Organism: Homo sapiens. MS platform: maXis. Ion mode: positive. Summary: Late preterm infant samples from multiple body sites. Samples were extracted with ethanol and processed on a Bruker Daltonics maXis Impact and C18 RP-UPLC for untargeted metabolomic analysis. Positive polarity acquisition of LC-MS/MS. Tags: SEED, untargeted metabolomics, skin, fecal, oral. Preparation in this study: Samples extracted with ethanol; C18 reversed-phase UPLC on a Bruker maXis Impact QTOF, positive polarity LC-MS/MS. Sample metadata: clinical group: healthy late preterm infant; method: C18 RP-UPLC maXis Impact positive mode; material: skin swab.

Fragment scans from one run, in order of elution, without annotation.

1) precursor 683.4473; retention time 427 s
| ProductMz | Rel. Int. |
| :-: | :-: |
| 89.063 | 2 |
| 121.070 | 2 |
| 133.090 | 4 |
| 177.116 | 2 |
| 247.218 | 2 |
| 337.117 | 7 |
| 338.122 | 5 |
| 365.149 | 11 |
| 366.153 | 14 |
| 367.158 | 3 |
| 680.425 | 3 |
| 680.927 | 2 |
| 681.429 | 2 |
| 683.449 | 100 |

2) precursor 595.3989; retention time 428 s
| ProductMz | Rel. Int. |
| :-: | :-: |
| 89.065 | 2 |
| 102.072 | 1 |
| 121.070 | 2 |
| 133.091 | 3 |
| 144.086 | 1 |
| 149.065 | 1 |
| 177.118 | 1 |
| 247.219 | 2 |
| 291.246 | 1 |
| 407.223 | 1 |
| 592.373 | 4 |
| 592.871 | 3 |
| 593.377 | 2 |
| 595.398 | 100 |

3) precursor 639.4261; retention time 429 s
| ProductMz | Rel. Int. |
| :-: | :-: |
| 89.065 | 1 |
| 133.092 | 3 |
| 144.082 | 2 |
| 166.095 | 1 |
| 177.119 | 2 |
| 184.079 | 1 |
| 188.111 | 1 |
| 247.216 | 2 |
| 291.243 | 1 |
| 451.247 | 1 |
| 636.398 | 3 |
| 636.902 | 3 |
| 637.404 | 2 |
| 639.427 | 100 |

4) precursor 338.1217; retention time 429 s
| ProductMz | Rel. Int. |
| :-: | :-: |
| 105.039 | 29 |
| 251.090 | 21 |
| 338.122 | 100 |

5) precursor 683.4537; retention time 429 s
| ProductMz | Rel. Int. |
| :-: | :-: |
| 89.063 | 3 |
| 133.091 | 7 |
| 144.085 | 2 |
| 166.098 | 2 |
| 291.244 | 2 |
| 337.119 | 11 |
| 338.123 | 8 |
| 365.152 | 16 |
| 366.155 | 24 |
| 367.159 | 5 |
| 451.248 | 2 |
| 680.935 | 2 |
| 681.437 | 2 |
| 683.456 | 100 |

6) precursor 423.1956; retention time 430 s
| ProductMz | Rel. Int. |
| :-: | :-: |
| 105.042 | 2 |
| 180.995 | 2 |
| 301.152 | 25 |
| 302.158 | 5 |
| 324.343 | 3 |
| 353.216 | 2 |
| 357.251 | 2 |
| 371.224 | 7 |
| 372.212 | 1 |
| 420.296 | 29 |
| 421.249 | 2 |
| 421.299 | 9 |
| 423.195 | 100 |

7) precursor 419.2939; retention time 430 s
| ProductMz | Rel. Int. |
| :-: | :-: |
| 105.038 | 3 |
| 142.069 | 1 |
| 163.083 | 7 |
| 169.018 | 2 |
| 170.022 | 1 |
| 293.147 | 5 |
| 301.156 | 7 |
| 335.200 | 1 |
| 353.216 | 3 |
| 371.228 | 2 |
| 416.262 | 2 |
| 417.283 | 1 |
| 419.294 | 100 |

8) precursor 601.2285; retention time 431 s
| ProductMz | Rel. Int. |
| :-: | :-: |
| 121.070 | 1 |
| 133.092 | 2 |
| 149.067 | 1 |
| 163.082 | 1 |
| 233.088 | 15 |
| 234.092 | 3 |
| 261.118 | 2 |
| 365.148 | 1 |
| 381.110 | 20 |
| 382.113 | 4 |
| 479.190 | 7 |
| 480.192 | 2 |
| 599.377 | 2 |
| 601.229 | 100 |

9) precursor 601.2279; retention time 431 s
| ProductMz | Rel. Int. |
| :-: | :-: |
| 133.092 | 1 |
| 177.119 | 1 |
| 233.087 | 16 |
| 234.090 | 2 |
| 261.120 | 1 |
| 365.150 | 2 |
| 381.109 | 20 |
| 382.112 | 4 |
| 421.142 | 1 |
| 479.185 | 12 |
| 480.191 | 4 |
| 598.367 | 1 |
| 599.379 | 2 |
| 601.228 | 100 |

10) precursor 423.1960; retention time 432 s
| ProductMz | Rel. Int. |
| :-: | :-: |
| 153.004 | 5 |
| 180.998 | 3 |
| 301.152 | 27 |
| 335.201 | 3 |
| 353.210 | 4 |
| 371.227 | 8 |
| 420.298 | 42 |
| 421.299 | 13 |
| 423.194 | 100 |

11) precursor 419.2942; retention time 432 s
| ProductMz | Rel. Int. |
| :-: | :-: |
| 105.038 | 3 |
| 141.025 | 1 |
| 163.082 | 6 |
| 169.018 | 2 |
| 187.030 | 2 |
| 251.094 | 2 |
| 293.146 | 4 |
| 301.152 | 6 |
| 333.189 | 2 |
| 371.229 | 1 |
| 419.293 | 100 |

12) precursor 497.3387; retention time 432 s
| ProductMz | Rel. Int. |
| :-: | :-: |
| 89.065 | 3 |
| 133.091 | 3 |
| 166.093 | 2 |
| 177.114 | 2 |
| 241.228 | 2 |
| 251.087 | 3 |
| 261.120 | 2 |
| 340.230 | 2 |
| 407.214 | 4 |
| 494.331 | 16 |
| 494.830 | 12 |
| 495.307 | 11 |
| 497.338 | 100 |
